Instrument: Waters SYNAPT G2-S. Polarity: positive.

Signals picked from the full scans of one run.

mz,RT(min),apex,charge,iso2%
193.049,12.03,4.2e2,-,-
777.371,12.03,4.1e2,-,-
349.132,12.05,7.0e2,-,-
311.166,12.05,6.6e2,-,-
197.078,12.05,5.7e2,-,-
306.302,12.05,4.7e2,-,-
116.069,12.05,4.6e2,-,-
407.183,12.06,5.0e2,-,-
745.346,12.06,4.8e2,-,-
570.447,12.06,4.6e2,-,-
455.157,12.08,6.4e2,-,-
588.200,12.08,5.0e2,-,-
329.040,12.08,4.2e2,-,-
233.060,12.10,7.7e2,-,-
474.182,12.10,7.0e2,-,-
349.325,12.10,5.3e2,-,-
686.233,12.10,4.8e2,-,-
225.141,12.10,4.7e2,-,-
580.288,12.10,4.5e2,-,-
706.319,12.13,4.4e2,-,-
217.101,12.13,4.4e2,-,-
362.118,12.14,6.2e2,-,-
405.100,12.14,5.9e2,-,-
402.132,12.14,5.7e2,-,-
190.142,12.14,5.1e2,-,-
415.166,12.14,4.9e2,-,-
357.105,12.14,4.9e2,-,-
413.260,12.14,4.7e2,-,-
203.033,12.14,4.5e2,-,-
415.076,12.16,8.2e2,-,-
291.065,12.16,7.4e2,-,-
435.172,12.16,6.8e2,-,-
306.052,12.16,6.0e2,-,-
374.136,12.16,4.0e2,-,-
614.472,12.18,6.1e2,-,-
347.066,12.18,5.5e2,-,-
305.103,12.18,4.7e2,-,-
612.173,12.19,8.7e2,-,-
432.102,12.19,6.7e2,-,-
306.058,12.19,6.0e2,-,-
348.065,12.19,4.2e2,-,-
493.225,12.19,4.0e2,-,-
486.111,12.21,6.8e2,-,-
228.102,12.21,6.7e2,-,-
326.373,12.21,6.6e2,-,-
577.246,12.21,6.5e2,-,-
194.115,12.21,5.4e2,-,-
294.143,12.21,4.7e2,-,-
232.094,12.21,4.6e2,-,-
118.063,12.21,4.0e2,-,-
353.213,12.23,6.1e2,-,-
128.069,12.23,4.8e2,-,-
279.101,12.23,4.8e2,-,-
332.093,12.23,4.4e2,-,-
363.154,12.23,4.4e2,-,-
317.084,12.25,8.1e2,-,-
670.262,12.25,5.9e2,-,-
390.162,12.25,5.8e2,-,-
250.107,12.25,4.2e2,-,-
388.115,12.26,7.5e2,-,-
347.129,12.26,5.5e2,-,-
363.305,12.26,5.4e2,-,-
355.092,12.26,4.7e2,-,-
172.040,12.26,4.4e2,-,-
376.351,12.26,4.2e2,-,-
296.128,12.28,7.0e2,-,-
277.114,12.28,6.6e2,-,-
260.089,12.28,5.9e2,-,-
212.234,12.28,4.3e2,-,-
263.096,12.30,5.2e2,-,-
485.200,12.30,5.0e2,-,-
843.378,12.30,5.0e2,-,-
262.076,12.30,4.8e2,-,-
405.098,12.30,4.7e2,-,-
167.068,12.30,4.0e2,-,-
225.141,12.30,4.0e2,-,-
313.103,12.30,4.0e2,-,-
559.234,12.31,8.2e2,-,-
448.128,12.31,7.0e2,-,-
474.179,12.31,6.6e2,-,-
306.042,12.31,6.0e2,-,-
378.187,12.31,4.7e2,-,-
365.105,12.31,4.4e2,-,-
335.136,12.33,1.0e3,-,-
674.307,12.33,7.3e2,-,-
695.619,12.33,4.4e2,-,-
347.069,12.35,7.9e2,-,-
400.077,12.35,6.7e2,-,-
307.040,12.35,5.5e2,-,-
290.100,12.35,5.3e2,-,-
471.134,12.35,4.5e2,-,-
292.119,12.35,4.3e2,-,-
361.137,12.37,6.2e2,-,-
308.147,12.37,5.3e2,-,-
433.175,12.37,5.2e2,-,-
421.237,12.37,4.9e2,-,-
233.065,12.37,4.8e2,-,-
391.148,12.37,4.7e2,-,-
490.152,12.37,4.6e2,-,-
186.072,12.37,4.0e2,-,-
